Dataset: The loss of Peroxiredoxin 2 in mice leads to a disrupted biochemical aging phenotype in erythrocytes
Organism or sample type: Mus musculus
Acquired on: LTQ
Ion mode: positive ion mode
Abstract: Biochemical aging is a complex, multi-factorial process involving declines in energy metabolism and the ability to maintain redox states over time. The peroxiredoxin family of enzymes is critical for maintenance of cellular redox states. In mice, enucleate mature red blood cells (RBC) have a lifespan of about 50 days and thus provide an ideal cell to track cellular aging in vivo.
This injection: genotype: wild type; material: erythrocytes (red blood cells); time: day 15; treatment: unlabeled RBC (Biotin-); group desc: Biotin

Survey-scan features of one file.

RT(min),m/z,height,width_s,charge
6.07,806.5,5.8e5,3,-
6.07,742.3,2.8e5,4,1
6.08,391.1,1.5e5,16,-
6.10,409.1,8.3e5,2,1
6.10,172.9,8.0e5,15,-
6.10,177.0,2.7e5,14,-
6.10,829.2,9.4e4,5,-
6.10,819.7,1.7e5,2,1
6.10,818.7,1.3e5,2,-
6.10,206.0,1.1e5,4,-
6.10,208.0,1.0e5,7,-
6.11,359.3,4.3e5,10,1
6.11,826.1,3.1e5,2,-
6.11,824.9,3.1e5,3,-
6.11,810.3,1.5e5,3,-
6.11,431.4,1.5e5,2,1
6.11,408.5,1.3e5,3,-
6.11,433.3,1.2e5,2,-
6.11,425.3,9.5e4,2,-
6.12,328.7,9.3e4,5,-
6.12,811.1,8.0e5,2,-
6.12,826.8,3.7e5,3,-
6.12,412.0,2.1e5,7,-
6.12,204.1,1.1e5,10,-
6.13,174.9,4.8e5,14,1
6.13,204.7,4.1e5,7,-
6.14,788.5,4.2e5,5,1
6.14,355.2,1.8e5,16,-
6.15,394.5,2.4e5,6,-
6.15,484.3,1.1e5,1,-
6.16,198.8,3.2e5,18,-
6.16,206.7,2.6e5,10,-
6.16,411.0,2.2e5,4,-
6.16,483.8,2.0e5,2,1
6.16,808.6,1.9e5,3,-
6.16,805.9,1.9e5,3,-
6.16,180.1,2.9e5,7,-
6.16,200.9,1.4e5,18,-
6.16,810.6,1.3e5,5,-
6.18,148.9,6.8e5,9,-
